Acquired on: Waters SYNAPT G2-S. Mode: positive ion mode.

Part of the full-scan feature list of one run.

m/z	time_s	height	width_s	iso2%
345.141	215	2.3e2	4	-
336.152	215	2.8e2	3	-
72.043	215	2.3e2	3	-
171.077	216	3.1e2	3	-
195.062	217	2.9e2	2	-
171.110	219	2.2e2	3	-
229.045	234	2.5e2	4	-
213.072	238	3.8e2	1	-
189.054	241	2.1e2	3	-
125.105	245	2.5e2	2	-
213.071	247	2.2e2	1	-
125.106	254	2.5e2	5	-
359.209	256	2.5e2	3	-
125.105	256	2.6e2	4	-
136.059	262	2.2e2	1	-
125.105	263	2.8e2	2	-
213.069	265	2.6e2	1	-
359.211	265	2.0e2	1	-
230.049	269	2.0e2	1	-
124.036	269	2.1e2	2	-
230.046	270	2.7e2	2	-
230.048	274	2.6e2	1	-
125.105	274	4.0e2	2	-
124.037	275	2.3e2	2	-
359.212	275	2.2e2	2	-
189.055	277	2.4e2	2	-
125.106	281	2.6e2	3	-
359.210	283	2.1e2	1	-
124.037	286	2.2e2	1	-
359.208	287	2.3e2	2	-
359.211	290	2.3e2	3	-
230.047	291	2.1e2	2	-
124.037	294	2.1e2	1	-
355.122	294	2.2e2	1	-
124.037	296	2.5e2	7	-
125.106	296	3.4e2	1	-
125.104	298	2.1e2	1	-
291.132	299	2.0e2	1	-
189.053	299	2.1e2	1	-
230.049	304	2.7e2	2	-
291.131	306	2.5e2	2	-
124.037	314	2.5e2	7	-
189.054	315	3.0e2	3	-
125.105	316	2.0e2	1	-
291.130	322	2.1e2	1	-
69.033	323	2.1e2	1	-
125.106	324	2.1e2	6	-
291.131	326	2.4e2	1	-
189.056	328	2.2e2	1	-
189.053	329	2.1e2	3	-
125.105	332	2.4e2	1	-
124.037	332	3.3e2	4	-
230.049	332	2.8e2	3	-
189.053	340	2.6e2	2	-
125.106	341	2.5e2	1	-
189.055	342	2.8e2	1	-
291.131	344	2.4e2	2	-
230.048	346	2.4e2	3	-
189.051	349	2.7e2	1	-
189.054	349	2.8e2	2	-
124.037	351	2.3e2	1	-
291.131	353	2.3e2	1	-
171.111	354	3.0e2	1	-
69.032	354	2.9e2	1	-
125.105	354	2.6e2	1	-
124.037	357	2.1e2	5	-
189.053	358	3.4e2	1	-
291.130	359	2.3e2	1	-
69.032	364	2.2e2	1	-
124.037	365	2.6e2	1	-
291.129	366	2.6e2	2	-
69.033	367	2.5e2	1	-
230.048	367	2.0e2	4	-
333.141	370	2.2e2	1	-
377.165	372	2.3e2	1	-
291.130	373	2.4e2	3	-
124.037	375	2.6e2	2	-
291.127	377	2.3e2	2	-
125.106	377	2.5e2	1	-
230.048	378	2.4e2	1	-
124.037	379	2.5e2	1	-
291.133	380	2.7e2	1	-
291.131	383	2.1e2	1	-
171.109	384	3.9e2	3	-
69.033	384	2.9e2	1	-
124.037	385	2.3e2	3	-
171.111	388	2.8e2	1	-
124.037	388	2.4e2	3	-
171.110	390	3.1e2	6	-
189.053	390	2.7e2	1	-
291.131	392	2.3e2	1	-
189.054	396	2.4e2	1	-
69.032	398	2.2e2	2	-
189.056	399	2.2e2	1	-
377.163	401	2.2e2	2	-
171.110	402	3.7e2	5	-
136.059	402	2.2e2	1	-
421.227	402	2.2e2	1	-
69.033	403	2.3e2	1	-
377.168	404	2.2e2	1	-
